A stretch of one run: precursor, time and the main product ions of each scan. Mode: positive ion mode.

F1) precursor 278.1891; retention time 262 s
278.187 999
257.082 107
261.242 105
233.136 98
91.052 95
117.071 95
156.086 89
251.077 89
162.046 85
239.131 85
250.033 82
113.057 79
206.106 79
234.127 76
150.051 73
179.090 68
203.079 59
100.981 33
149.024 30

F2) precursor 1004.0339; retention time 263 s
944.000 999
945.002 336
447.110 108
630.024 105
946.041 103
80.946 92
347.925 86
526.813 86
399.221 82
392.971 76
238.140 74
637.291 70
245.152 65
155.059 61
658.018 61
353.068 58
537.239 55
932.115 53
669.246 29
859.668 29

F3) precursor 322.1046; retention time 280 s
322.109 999
99.076 141
262.050 107
285.025 101
265.152 84
320.085 78
317.195 63
297.142 48
299.171 38
234.079 32

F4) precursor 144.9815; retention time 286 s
144.981 999
121.966 494
98.060 120
117.072 111
122.019 84
131.959 84
123.072 22
123.978 22

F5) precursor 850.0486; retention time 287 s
807.995 999
850.044 441
808.997 206
675.978 189
543.959 140
299.924 79
523.942 68
287.992 61
523.978 60
249.894 58
563.964 56
409.950 54
676.985 53
318.928 52
237.936 51
380.016 51
388.995 50
208.964 49
250.844 49
175.988 43
809.997 42
441.980 41
583.945 41
595.406 41
234.963 41
399.024 41
810.407 40
229.923 39
524.965 39
271.924 38
382.912 38
561.954 38
676.025 38
678.986 37
462.003 36
353.210 34

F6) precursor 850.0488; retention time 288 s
807.998 999
850.044 439
809.006 216
675.992 155
236.958 89
319.931 84
246.919 65
221.948 57
226.977 52
501.366 48
500.035 48
164.957 40
389.931 40
249.911 40
325.986 40
299.934 39
260.944 38
254.077 37
409.953 37
317.941 36
337.938 36
810.022 35
265.153 34
342.915 34
429.966 34
482.006 34
655.985 33
465.975 32
245.931 31
765.986 31
441.992 30
790.987 30
643.192 29
155.002 28
385.871 28
451.948 28

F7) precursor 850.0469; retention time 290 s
807.997 999
850.043 217
809.009 141
675.971 105
563.970 91
299.926 61
348.976 58
810.000 49
248.910 47
357.952 47
416.944 45
234.964 44
411.943 43
285.010 42
233.986 40
431.949 40
515.164 40
279.165 39
627.807 39
225.924 38
412.950 38
572.018 38
319.927 36
439.985 36
619.056 36
523.956 36
566.943 36
694.008 36
236.966 35
359.033 35
557.250 35
410.949 34
207.962 33
356.075 33
360.949 33
453.913 33

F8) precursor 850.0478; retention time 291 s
808.000 999
543.975 144
809.019 129
675.978 114
451.957 93
693.962 71
227.931 64
296.982 58
515.972 57
481.994 52
847.107 48
226.979 47
433.095 43
655.959 43
246.927 42
635.964 42
256.968 40
583.982 40
299.935 40
241.956 38
323.142 38
656.940 38
248.922 36
431.953 36
495.040 36
359.951 35
545.954 33
657.989 32
411.937 32
441.142 32
319.934 31
695.995 31
245.010 30
253.987 30
303.174 30
267.014 30

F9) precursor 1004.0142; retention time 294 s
944.000 999
944.999 177
338.116 126
945.990 126
432.925 114
699.992 108
354.977 80
704.040 74
922.065 74
997.984 72
912.239 65
946.042 61
480.251 59
664.987 57
481.337 40

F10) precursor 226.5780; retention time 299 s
190.038 999
113.966 704
184.111 620
115.981 579
137.097 505
111.080 379
185.044 305

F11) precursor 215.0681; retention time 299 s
212.103 999
188.022 954
198.184 741

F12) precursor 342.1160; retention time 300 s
268.096 999
269.100 195
212.109 111
342.119 97
296.040 76
280.061 65
298.069 61
184.115 57
316.081 56
334.093 49
326.044 48
333.051 39
271.113 32
240.099 32
286.105 31
185.106 27
213.112 27
333.100 27
241.097 26
240.235 24
270.103 24
329.089 24
252.079 23
276.079 22
299.087 22
221.112 21
227.126 21
287.106 20

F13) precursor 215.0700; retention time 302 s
113.963 999
156.983 894

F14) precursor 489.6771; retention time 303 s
268.095 999
280.065 413
333.114 366
334.100 354
489.677 321
316.088 270
370.093 195
193.165 170
342.111 164
281.069 162
286.103 162
388.111 149
342.080 145
212.105 137
333.296 133
324.055 131
310.101 129
314.093 125
163.076 123
298.071 121
226.124 115
269.107 115
284.061 113
408.019 104
333.249 102
449.870 100
180.079 98
153.976 96
268.171 94
352.097 92
270.107 88
336.121 86
429.299 84
299.073 82
311.187 78
372.966 76

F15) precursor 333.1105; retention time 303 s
268.098 999
150.066 182
149.060 170
331.102 149
280.065 146
293.177 146
196.980 143
331.207 140
316.080 125
331.150 122
311.193 113
286.114 98
329.188 98
306.107 89
274.137 36

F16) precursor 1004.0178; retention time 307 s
944.000 999
945.013 418
458.017 128
321.929 125
677.182 125
281.020 109
345.020 102
519.836 102
864.180 102
480.915 99
773.056 97
298.962 92
841.631 92
432.049 87
636.938 83
923.036 80
945.293 78
792.022 76
893.599 64
631.155 61
963.038 57
945.999 52
625.284 45
475.011 35

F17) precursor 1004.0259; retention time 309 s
943.984 999
945.002 338
841.021 262
414.931 182
514.123 112
374.998 107
672.917 107
528.925 104
753.330 91
528.055 88
935.042 88
946.022 88
631.326 86
947.001 72
831.849 56
965.048 43
983.042 43
1001.078 37

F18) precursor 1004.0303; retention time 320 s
943.982 999
944.974 333
708.973 135
481.218 129
238.846 118
627.307 118
222.880 102
312.195 94
737.507 83
775.474 83
811.172 83
543.227 77
940.026 69
943.236 66
722.929 47
506.028 39

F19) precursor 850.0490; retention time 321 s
808.001 999
850.042 395
809.013 213
675.985 140
299.930 75
245.951 69
319.948 55
155.005 53
543.979 52
267.010 51
409.952 49
97.066 47
317.936 46
676.990 43
561.967 42
357.950 40
503.991 40
337.937 38
697.966 36
432.935 34
502.007 34
165.943 33
475.964 33
279.924 32
311.196 31
635.979 31
555.435 30
694.012 30
788.017 30
365.155 29
699.987 29
305.971 28
355.186 28
379.995 28
801.083 28
655.980 28

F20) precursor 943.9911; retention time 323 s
944.001 999
493.254 100
902.041 77
225.122 74
730.818 61
427.085 46
840.737 45
865.071 45
509.913 37
400.714 21

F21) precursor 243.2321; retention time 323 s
243.232 999
227.132 566

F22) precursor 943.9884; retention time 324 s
943.991 999
399.131 158
645.476 149
622.855 117
901.437 50
419.111 47

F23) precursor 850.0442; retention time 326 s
807.996 999
850.050 260
809.002 225
693.999 91
563.961 64
675.977 64
451.958 57
268.831 52
371.149 52
206.001 50
342.919 50
245.929 49
544.959 48
190.046 46
250.915 42
500.991 42
607.997 40
655.980 40
543.966 38
338.949 37
441.996 36
288.005 35
299.930 35
388.976 34
427.940 34
180.910 33
236.967 33
325.180 33
809.999 33
607.953 32
348.973 31
524.946 31
638.250 31
335.174 30
471.953 30
675.253 30

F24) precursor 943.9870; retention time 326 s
943.989 999
632.271 169
436.783 133
349.223 95
337.111 91
611.019 74
509.973 66
793.211 65
657.050 57
250.978 55
487.173 46
897.033 44

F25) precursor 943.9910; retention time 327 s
943.990 999
896.979 82
281.138 77
337.225 68
729.114 68
584.887 62
358.159 59
501.117 59
291.000 51
863.051 47
357.152 46
422.937 34
474.737 26
839.034 21

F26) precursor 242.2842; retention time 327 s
242.281 999
217.989 164
171.138 161
223.129 136
183.094 130
182.022 118
220.781 90

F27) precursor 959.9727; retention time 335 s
957.985 999
776.931 986
902.045 644
485.055 578
545.959 539
555.173 539
438.139 512
826.201 486
915.960 394
284.974 368
790.008 368
868.926 342
753.212 302
173.115 197
825.046 145

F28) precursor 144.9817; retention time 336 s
144.980 999
121.966 742
103.959 141
131.964 113
122.972 87
122.022 76
116.075 74

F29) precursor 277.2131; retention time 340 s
155.084 999
237.977 866
273.136 200

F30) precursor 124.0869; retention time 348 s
124.088 999
123.965 232
123.090 160

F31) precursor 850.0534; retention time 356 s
808.002 999
850.049 513
809.005 240
583.986 169
675.978 119
563.964 93
246.915 76
598.073 66
697.014 62
696.003 61
228.911 55
299.922 55
592.036 55
676.958 55
810.052 54
656.003 52
451.958 49
658.958 49
368.984 48
809.980 47
393.920 44
543.966 43
161.034 41
347.991 41
359.951 41
810.017 41
348.975 40
791.987 40
307.966 39
545.942 39
392.103 38
791.833 38
303.013 37
289.937 36
551.996 36
245.927 35

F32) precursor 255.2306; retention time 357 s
237.216 999
238.224 572
107.090 555
85.102 461
219.207 400
151.147 361
159.119 355
200.175 316
186.183 305
171.130 294
180.063 294
247.055 289
125.094 266
239.154 250
163.145 244
109.101 222
196.210 216
167.137 61

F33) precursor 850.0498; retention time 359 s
808.002 999
808.996 179
675.976 141
543.968 118
431.952 108
248.915 101
398.382 92
563.966 90
341.933 87
373.074 76
451.960 75
245.930 69
561.981 69
676.977 63
687.012 63
237.977 59
340.924 57
235.980 54
372.776 51
278.139 50
357.964 50
254.970 49
237.930 48
324.924 45
371.156 45
775.172 45
695.271 44
192.954 42
346.980 42
465.167 41
695.979 38
339.940 36
810.018 36
807.879 35
611.197 34
234.967 33

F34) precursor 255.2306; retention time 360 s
255.229 999
237.223 493
219.210 439
115.071 368
112.087 317
220.225 291
129.096 227
157.121 221
181.158 218
195.207 215
163.152 173
140.901 131
167.147 118
175.135 67

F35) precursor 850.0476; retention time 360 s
807.997 999
809.014 335
850.039 293
675.996 132
248.917 87
411.940 75
319.932 71
254.977 58
541.957 58
123.079 57
287.852 56
133.047 52
436.934 52
247.917 51
221.098 50
339.932 50
809.998 49
227.913 46
391.937 46
848.378 46
523.935 42
186.128 41
655.975 41
354.769 38
400.225 38
675.925 38
543.951 37
583.983 37
695.977 37
368.975 36
460.995 36
365.129 36
530.369 36
523.963 35
236.957 34
552.001 33

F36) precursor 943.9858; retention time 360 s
943.990 999
651.942 70
605.949 61
898.914 61
629.120 57
530.096 41
681.684 38
927.589 37
263.022 33
233.069 23

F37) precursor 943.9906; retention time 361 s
943.986 999
509.299 97
615.006 97
301.086 88
643.084 80
662.287 76
372.164 74
548.024 74
769.305 70
858.241 59
825.003 58
558.389 53
772.954 52
636.968 41
530.073 39
287.035 38
910.441 35
940.091 33
681.009 29

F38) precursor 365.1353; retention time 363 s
247.125 999
304.233 977
179.057 777
243.143 577
319.153 355

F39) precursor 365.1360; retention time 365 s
365.140 999
202.107 207
363.128 133
185.051 126
363.211 101
346.127 98
132.986 94
349.278 87
87.041 82
327.205 59
341.172 54
307.134 49
251.069 39

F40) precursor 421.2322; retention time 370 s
421.237 999
321.150 169
123.082 77
339.129 61
295.124 58
195.098 51
340.115 51
419.183 50
379.157 49
307.091 47
349.186 39
392.251 38
167.067 22

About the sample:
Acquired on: maXis
Preparation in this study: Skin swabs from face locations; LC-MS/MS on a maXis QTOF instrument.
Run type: pooled QC
Project: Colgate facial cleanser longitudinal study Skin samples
